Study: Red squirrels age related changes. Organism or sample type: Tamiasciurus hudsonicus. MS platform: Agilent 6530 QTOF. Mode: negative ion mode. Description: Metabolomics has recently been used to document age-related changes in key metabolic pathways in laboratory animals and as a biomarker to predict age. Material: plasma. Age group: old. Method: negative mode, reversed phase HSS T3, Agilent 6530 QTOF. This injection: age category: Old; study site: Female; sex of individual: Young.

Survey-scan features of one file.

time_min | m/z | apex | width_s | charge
16.89 | 257.175 | 8.5e3 | 5 | 1
17.11 | 285.207 | 1.3e4 | 5 | 1
17.24 | 301.202 | 7.8e4 | 4 | 1
17.24 | 323.184 | 8.8e3 | 5 | 1
17.44 | 420.250 | 1.3e4 | 5 | 1
17.47 | 309.171 | 9.9e3 | 5 | 1
17.49 | 187.134 | 7.9e4 | 5 | 1
17.54 | 194.082 | 5.2e4 | 6 | 1
17.58 | 293.176 | 2.4e4 | 5 | 1
17.64 | 287.223 | 1.2e5 | 5 | 1
17.74 | 495.261 | 1.1e4 | 5 | 1
17.86 | 491.302 | 1.8e4 | 5 | 1
17.88 | 653.355 | 2.9e4 | 5 | 1
18.01 | 551.323 | 4.0e4 | 5 | 1
18.03 | 541.326 | 1.8e4 | 4 | -
18.30 | 213.149 | 1.7e4 | 5 | 1
18.35 | 637.359 | 1.0e4 | 5 | 1
18.57 | 514.286 | 4.4e5 | 8 | 1
18.58 | 582.272 | 2.0e4 | 10 | 1
18.60 | 413.218 | 9.7e3 | 5 | 1
18.65 | 651.339 | 2.6e4 | 5 | 1
18.68 | 215.165 | 1.3e4 | 5 | 1
18.81 | 655.370 | 1.3e4 | 5 | 1
18.99 | 255.160 | 1.3e4 | 6 | 1
19.05 | 639.375 | 1.2e4 | 5 | 1
19.07 | 541.338 | 2.8e4 | 5 | 1
19.07 | 531.309 | 9.3e3 | 5 | 1
19.10 | 413.218 | 3.3e4 | 5 | 1
19.27 | 329.233 | 1.3e4 | 5 | 1
19.44 | 241.181 | 8.5e3 | 5 | 1
19.46 | 315.197 | 1.4e4 | 5 | 1
19.46 | 551.323 | 1.1e4 | 5 | 1
19.57 | 556.325 | 8.6e3 | 5 | 1
19.60 | 637.359 | 1.5e4 | 5 | 1
19.68 | 525.344 | 1.2e5 | 5 | 1
19.68 | 515.314 | 3.2e4 | 5 | 1
19.69 | 333.207 | 1.3e4 | 5 | 1
19.72 | 311.222 | 1.9e4 | 5 | 1
19.79 | 243.196 | 9.2e3 | 4 | 1
19.85 | 239.165 | 2.2e4 | 5 | 1
19.96 | 621.366 | 1.8e4 | 5 | 1
20.02 | 525.345 | 7.2e5 | 5 | 1
20.02 | 515.316 | 1.5e5 | 5 | 1
20.02 | 995.660 | 4.5e4 | 4 | 1
20.13 | 309.207 | 1.1e4 | 5 | -
20.20 | 498.290 | 4.7e4 | 10 | 1
20.21 | 257.176 | 2.0e4 | 5 | 1
20.25 | 311.222 | 9.2e3 | 6 | 1
20.31 | 267.197 | 8.4e3 | 8 | 1
20.34 | 611.381 | 2.2e4 | 5 | 1
20.39 | 313.239 | 8.2e4 | 5 | 1
20.43 | 271.192 | 1.0e4 | 4 | 1
20.44 | 221.154 | 1.3e4 | 5 | 1
20.47 | 239.165 | 8.7e3 | 5 | 1
20.51 | 475.306 | 2.1e4 | 5 | 1
20.54 | 397.223 | 1.7e4 | 5 | 1
20.56 | 311.223 | 1.4e4 | 5 | 1
20.59 | 453.286 | 2.0e4 | 5 | 1
20.60 | 407.281 | 6.9e4 | 5 | 1
20.60 | 443.257 | 1.4e4 | 5 | 1
20.61 | 623.380 | 2.0e4 | 4 | 1
20.68 | 335.223 | 9.2e3 | 5 | 1
20.81 | 293.212 | 1.8e4 | 5 | 1
20.88 | 315.254 | 8.5e3 | 4 | 1
21.15 | 293.212 | 1.6e4 | 5 | 1
21.21 | 317.213 | 1.1e4 | 6 | 1
21.22 | 250.145 | 1.1e4 | 4 | 1
21.23 | 309.207 | 1.9e4 | 4 | 1
21.29 | 285.207 | 5.1e4 | 4 | 1
21.29 | 315.254 | 4.0e4 | 4 | 1
21.31 | 293.212 | 2.5e4 | 4 | 1
21.40 | 265.148 | 2.5e4 | 18 | -
21.44 | 485.260 | 1.0e4 | 12 | 1
21.53 | 271.228 | 3.0e4 | 3 | 1
21.56 | 315.197 | 2.0e4 | 3 | 1
21.56 | 753.408 | 2.7e4 | 7 | 1
21.57 | 376.201 | 2.8e4 | 7 | 2
21.59 | 295.229 | 2.2e5 | 4 | 1
21.59 | 331.205 | 1.7e4 | 4 | 1
21.59 | 363.216 | 1.5e4 | 4 | 1
21.59 | 569.407 | 1.3e4 | 3 | 1
21.61 | 293.212 | 2.4e4 | 4 | 1
21.63 | 555.427 | 2.1e4 | 3 | 1
21.65 | 512.300 | 3.7e4 | 3 | 1
21.69 | 271.228 | 9.8e3 | 4 | 1
21.71 | 311.223 | 1.5e5 | 4 | 1
21.71 | 828.540 | 1.5e4 | 3 | 1
21.71 | 562.317 | 2.6e5 | 4 | 1
21.71 | 552.287 | 4.4e4 | 4 | 1
21.71 | 630.303 | 1.6e4 | 4 | 1
21.71 | 333.205 | 1.5e4 | 5 | 1
21.73 | 467.302 | 1.7e4 | 4 | 1
21.75 | 474.263 | 4.9e4 | 4 | 1
21.75 | 223.170 | 1.9e4 | 3 | 1
21.77 | 299.223 | 2.5e4 | 4 | 1
21.77 | 379.249 | 1.2e4 | 7 | 1
21.79 | 295.228 | 8.7e4 | 3 | 1
21.80 | 297.153 | 3.2e4 | 16 | 1
21.82 | 378.244 | 3.1e4 | 3 | -
21.82 | 555.426 | 1.4e4 | 3 | 1
21.83 | 557.442 | 2.9e4 | 3 | 1
21.83 | 318.070 | 8.5e3 | 3 | 1
21.84 | 297.243 | 1.9e5 | 5 | 1
21.84 | 199.170 | 4.3e4 | 3 | 1
21.84 | 337.238 | 3.2e4 | 3 | 1
21.84 | 333.219 | 1.7e4 | 3 | 1
21.84 | 267.158 | 1.2e4 | 4 | 1
21.84 | 299.098 | 1.1e4 | 3 | 1
21.85 | 365.231 | 2.2e4 | 5 | 1
21.85 | 716.487 | 9.3e3 | 3 | 1
21.86 | 814.560 | 3.5e4 | 4 | 1
21.86 | 562.317 | 9.9e5 | 4 | 1
21.86 | 552.287 | 1.1e5 | 4 | 1
21.86 | 502.294 | 1.4e4 | 4 | 1
21.86 | 634.247 | 9.3e3 | 5 | 1
21.86 | 648.262 | 8.5e3 | 5 | 1
21.87 | 630.303 | 3.0e4 | 5 | 1
21.88 | 429.301 | 1.6e4 | 3 | 1
21.90 | 474.263 | 1.5e5 | 4 | 1
21.90 | 991.579 | 2.3e4 | 3 | 1
21.91 | 331.225 | 1.2e4 | 4 | 1
21.93 | 538.315 | 4.4e4 | 5 | 1
21.94 | 349.238 | 5.8e4 | 3 | 1
21.96 | 130.944 | 3.6e4 | 14 | -
21.96 | 100.934 | 2.6e4 | 15 | -
21.96 | 116.928 | 1.5e4 | 15 | -
21.96 | 293.212 | 9.4e3 | 3 | 1
21.97 | 144.923 | 9.7e3 | 15 | 1
22.00 | 622.290 | 8.9e3 | 4 | 1
22.01 | 564.332 | 6.9e5 | 4 | 1
22.01 | 554.302 | 8.8e4 | 4 | 1
22.01 | 632.318 | 3.1e4 | 4 | 1
22.02 | 383.225 | 8.8e3 | 2 | 1
22.03 | 317.213 | 1.7e4 | 4 | 1
22.03 | 995.610 | 9.4e3 | 3 | 1
22.04 | 588.331 | 1.3e5 | 3 | 1
22.04 | 476.279 | 1.0e5 | 3 | 1
22.04 | 526.316 | 7.1e4 | 3 | 1
22.04 | 578.302 | 1.9e4 | 3 | 1
22.04 | 516.287 | 1.0e4 | 3 | 1
22.04 | 656.318 | 8.4e3 | 3 | 1
22.05 | 612.329 | 1.6e4 | 3 | 1
22.06 | 500.279 | 6.3e4 | 3 | 1
22.07 | 524.278 | 2.2e4 | 3 | 1
22.08 | 416.245 | 5.8e4 | 3 | 1
22.09 | 469.318 | 1.3e4 | 3 | 1
22.10 | 313.239 | 1.6e5 | 3 | 1
22.10 | 335.221 | 1.6e4 | 3 | 1
22.11 | 297.243 | 2.0e4 | 5 | 1
22.11 | 832.570 | 1.4e4 | 3 | 1
22.11 | 632.318 | 2.8e4 | 3 | 1
22.12 | 554.303 | 8.9e4 | 5 | 1
22.12 | 650.277 | 8.8e3 | 5 | 1
22.13 | 564.332 | 1.1e6 | 5 | 1
22.13 | 504.310 | 1.4e4 | 5 | 1
22.14 | 818.592 | 2.8e4 | 3 | 1
22.14 | 367.246 | 1.2e4 | 10 | 1
22.15 | 299.259 | 1.8e5 | 5 | 1
22.16 | 588.332 | 1.7e5 | 4 | 1
22.16 | 476.280 | 5.0e5 | 3 | 1
22.16 | 995.611 | 4.3e4 | 3 | 1
22.16 | 612.330 | 1.5e4 | 4 | 1
22.16 | 578.305 | 1.2e4 | 4 | 1
22.17 | 500.279 | 1.3e5 | 3 | 1
22.17 | 524.278 | 3.8e4 | 3 | 1
22.17 | 249.185 | 1.5e4 | 4 | 1
22.18 | 971.610 | 1.4e4 | 3 | -
22.18 | 295.228 | 1.4e4 | 3 | 1
22.19 | 540.332 | 3.2e5 | 3 | 1
22.19 | 530.302 | 3.5e4 | 3 | 1
22.19 | 469.317 | 2.5e4 | 3 | 1
22.19 | 441.322 | 2.3e4 | 5 | 1
22.20 | 608.318 | 1.2e4 | 3 | -
22.21 | 452.280 | 1.0e4 | 3 | -
22.22 | 552.331 | 1.1e4 | 5 | 1
22.22 | 257.212 | 8.9e3 | 3 | 1
22.25 | 116.928 | 1.2e4 | 7 | -
22.26 | 363.254 | 1.2e5 | 4 | 1
22.26 | 590.346 | 3.7e4 | 4 | 1
22.26 | 130.944 | 3.7e4 | 6 | -
22.26 | 100.934 | 2.8e4 | 6 | 1
22.26 | 319.264 | 1.1e4 | 3 | 1
22.26 | 144.923 | 9.6e3 | 7 | 1
22.28 | 608.319 | 2.8e4 | 6 | 1
22.28 | 376.156 | 1.5e4 | 3 | 1
22.28 | 339.254 | 1.4e4 | 3 | 1
22.28 | 858.587 | 1.3e4 | 2 | 1
22.28 | 577.375 | 1.2e4 | 3 | -
22.28 | 614.347 | 8.7e3 | 3 | 1
22.30 | 530.303 | 8.6e4 | 5 | 1
22.30 | 480.310 | 1.5e4 | 5 | 1
22.31 | 540.332 | 1.1e6 | 5 | 1
22.31 | 540.532 | 7.8e4 | 2 | -
22.31 | 400.213 | 2.1e4 | 3 | 1
22.31 | 526.294 | 8.4e3 | 3 | 1
22.32 | 452.279 | 8.1e4 | 3 | 1
22.32 | 955.542 | 1.5e4 | 2 | 1
22.32 | 631.476 | 1.2e4 | 4 | 1
22.32 | 645.491 | 1.1e4 | 4 | 1
22.33 | 299.202 | 8.4e4 | 3 | 1
